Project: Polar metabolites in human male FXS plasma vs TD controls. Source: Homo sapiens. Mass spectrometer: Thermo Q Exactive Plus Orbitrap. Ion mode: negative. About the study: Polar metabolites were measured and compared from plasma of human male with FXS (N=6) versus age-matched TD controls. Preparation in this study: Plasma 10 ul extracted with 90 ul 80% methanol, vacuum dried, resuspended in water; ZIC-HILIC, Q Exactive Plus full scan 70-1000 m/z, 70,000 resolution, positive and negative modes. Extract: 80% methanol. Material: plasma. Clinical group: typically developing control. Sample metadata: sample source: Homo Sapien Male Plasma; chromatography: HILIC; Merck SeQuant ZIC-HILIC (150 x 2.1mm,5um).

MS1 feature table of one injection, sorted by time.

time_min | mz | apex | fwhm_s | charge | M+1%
15.20 | 138.055 | 6.6e4 | 26 | - | -
15.24 | 133.051 | 3.4e5 | 6 | - | -
15.27 | 94.976 | 1.4e5 | 9 | - | -
15.27 | 172.965 | 8.7e4 | 19 | - | -
15.44 | 133.051 | 5.0e5 | 14 | - | -
15.44 | 170.046 | 8.3e4 | 13 | - | -
15.44 | 163.050 | 7.0e4 | 19 | - | -
15.44 | 212.057 | 6.9e4 | 28 | - | -
15.49 | 172.950 | 9.2e4 | 9 | - | -
15.53 | 118.004 | 7.0e4 | 14 | - | -
15.61 | 96.055 | 9.3e4 | 42 | - | -
15.61 | 94.040 | 6.5e4 | 19 | - | -
15.63 | 91.039 | 6.7e4 | 221 | - | -
15.65 | 94.976 | 1.4e5 | 10 | - | -
15.68 | 172.964 | 7.0e4 | 6 | - | -
15.70 | 133.051 | 6.9e5 | 10 | - | -
15.70 | 120.019 | 2.5e5 | 25 | - | -
15.70 | 158.046 | 2.0e5 | 32 | - | -
15.70 | 94.003 | 1.8e5 | 9 | - | -
15.70 | 147.030 | 1.8e5 | 36 | - | -
15.70 | 89.013 | 1.7e5 | 36 | - | -
15.70 | 172.051 | 1.4e5 | 13 | - | -
15.70 | 132.019 | 1.4e5 | 26 | - | -
15.70 | 213.078 | 1.2e5 | 14 | - | -
15.70 | 164.082 | 1.1e5 | 84 | - | -
15.70 | 135.067 | 1.1e5 | 36 | - | -
15.70 | 170.046 | 1.1e5 | 19 | - | -
15.70 | 185.046 | 1.0e5 | 45 | - | -
15.70 | 199.073 | 1.0e5 | 32 | - | -
15.70 | 211.073 | 1.0e5 | 22 | - | -
15.70 | 137.046 | 9.7e4 | 29 | - | -
15.70 | 115.029 | 9.7e4 | 26 | - | -
15.70 | 176.082 | 9.6e4 | 28 | - | -
15.70 | 76.003 | 9.3e4 | 16 | - | -
15.70 | 149.054 | 9.2e4 | 25 | - | -
15.70 | 189.041 | 8.6e4 | 14 | - | -
15.70 | 79.029 | 8.1e4 | 7 | - | -
15.70 | 136.014 | 8.1e4 | 6 | - | -
15.70 | 84.019 | 8.1e4 | 4 | - | -
15.70 | 72.992 | 8.0e4 | 126 | - | -
15.70 | 97.003 | 7.7e4 | 25 | - | -
15.70 | 118.003 | 7.6e4 | 7 | - | -
15.70 | 126.019 | 7.5e4 | 25 | - | -
15.70 | 104.024 | 7.5e4 | 10 | - | -
15.70 | 168.041 | 7.1e4 | 25 | - | -
15.70 | 115.014 | 6.9e4 | 6 | - | -
15.70 | 126.030 | 6.5e4 | 33 | - | -
15.73 | 141.066 | 6.6e4 | 68 | - | -
15.75 | 172.949 | 7.4e4 | 6 | - | -
15.75 | 172.964 | 6.9e4 | 6 | - | -
15.76 | 563.858 | 8.6e4 | 107 | - | -
15.78 | 156.056 | 1.4e5 | 29 | - | -
15.78 | 142.040 | 1.2e5 | 42 | - | -
15.78 | 158.071 | 1.1e5 | 30 | - | -
15.78 | 218.068 | 1.0e5 | 39 | - | -
15.78 | 182.046 | 7.6e4 | 9 | - | -
15.78 | 132.038 | 7.0e4 | 19 | - | -
15.78 | 215.093 | 6.9e4 | 36 | - | -
15.82 | 94.976 | 1.3e5 | 12 | - | -
15.85 | 133.051 | 4.9e5 | 4 | - | -
15.85 | 640.836 | 6.7e4 | 110 | 1 | 38
15.87 | 172.951 | 8.9e4 | 7 | - | -
15.92 | 486.878 | 1.8e5 | 105 | - | -
15.92 | 544.847 | 9.9e4 | 120 | - | -
15.94 | 137.046 | 8.8e4 | 10 | - | -
15.94 | 155.036 | 7.2e4 | 12 | - | -
15.97 | 133.051 | 4.9e5 | 10 | - | -
15.97 | 562.858 | 2.6e5 | 114 | - | -
15.97 | 147.030 | 1.3e5 | 7 | - | -
15.97 | 172.949 | 8.0e4 | 19 | - | -
15.97 | 123.030 | 7.0e4 | 6 | - | -
15.97 | 564.855 | 6.7e4 | 119 | 1 | 24
15.99 | 79.029 | 6.7e4 | 7 | - | -
16.02 | 466.870 | 1.9e5 | 110 | - | -
16.02 | 172.951 | 8.6e4 | 7 | - | -
16.04 | 343.995 | 1.1e5 | 4 | - | -
16.09 | 84.019 | 7.9e4 | 7 | - | -
16.19 | 141.030 | 6.8e4 | 12 | - | -
16.23 | 94.976 | 1.6e5 | 19 | - | -
16.26 | 133.051 | 4.7e5 | 10 | - | -
16.26 | 185.046 | 7.7e4 | 17 | - | -
16.26 | 170.046 | 7.1e4 | 12 | - | -
16.26 | 155.035 | 7.1e4 | 12 | - | -
16.26 | 97.003 | 6.5e4 | 10 | - | -
16.28 | 94.003 | 2.1e5 | 12 | - | -
16.28 | 123.030 | 9.2e4 | 6 | - | -
16.28 | 178.072 | 7.5e4 | 20 | - | -
16.28 | 76.003 | 7.1e4 | 17 | - | -
16.28 | 167.057 | 6.6e4 | 16 | - | -
16.43 | 133.051 | 5.8e5 | 6 | - | -
